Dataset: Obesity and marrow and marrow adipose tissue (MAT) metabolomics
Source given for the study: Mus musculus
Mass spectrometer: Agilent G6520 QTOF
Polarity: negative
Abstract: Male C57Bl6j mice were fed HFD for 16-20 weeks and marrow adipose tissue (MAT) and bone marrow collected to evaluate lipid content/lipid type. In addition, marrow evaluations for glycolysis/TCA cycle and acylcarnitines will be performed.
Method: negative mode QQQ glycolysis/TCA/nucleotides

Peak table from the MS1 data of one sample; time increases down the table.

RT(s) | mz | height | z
9 | 297.034 | 8.7e2 | -
10 | 288.069 | 1.1e3 | -
15 | 248.045 | 2.0e3 | -
15 | 421.227 | 1.2e3 | 1
16 | 270.903 | 9.8e2 | -
20 | 119.019 | 1.2e3 | -
21 | 257.930 | 8.9e2 | -
23 | 314.910 | 1.1e3 | -
23 | 250.045 | 9.9e2 | -
25 | 119.024 | 1.1e3 | -
25 | 270.901 | 9.9e2 | -
26 | 331.098 | 8.4e2 | -
27 | 235.924 | 7.9e2 | -
28 | 311.173 | 1.1e3 | -
29 | 380.978 | 1.2e3 | -
29 | 341.032 | 9.4e2 | -
30 | 119.019 | 1.1e3 | -
30 | 388.134 | 8.3e2 | -
35 | 250.041 | 1.0e3 | -
35 | 253.019 | 8.8e2 | -
35 | 503.279 | 7.8e2 | -
35 | 529.281 | 7.7e2 | -
36 | 212.931 | 1.1e3 | -
36 | 209.067 | 9.8e2 | -
38 | 624.322 | 1.1e3 | -
38 | 269.250 | 8.6e2 | -
38 | 587.350 | 8.0e2 | -
39 | 470.253 | 8.9e2 | -
41 | 177.041 | 1.1e3 | -
43 | 311.170 | 1.4e3 | -
43 | 281.251 | 1.2e3 | -
43 | 276.052 | 1.0e3 | -
44 | 327.019 | 2.0e3 | -
46 | 209.064 | 1.0e3 | -
47 | 293.179 | 9.9e2 | -
48 | 396.867 | 1.2e3 | -
48 | 212.932 | 8.6e2 | -
48 | 503.272 | 8.5e2 | -
49 | 297.030 | 8.9e2 | -
54 | 365.891 | 1.0e3 | -
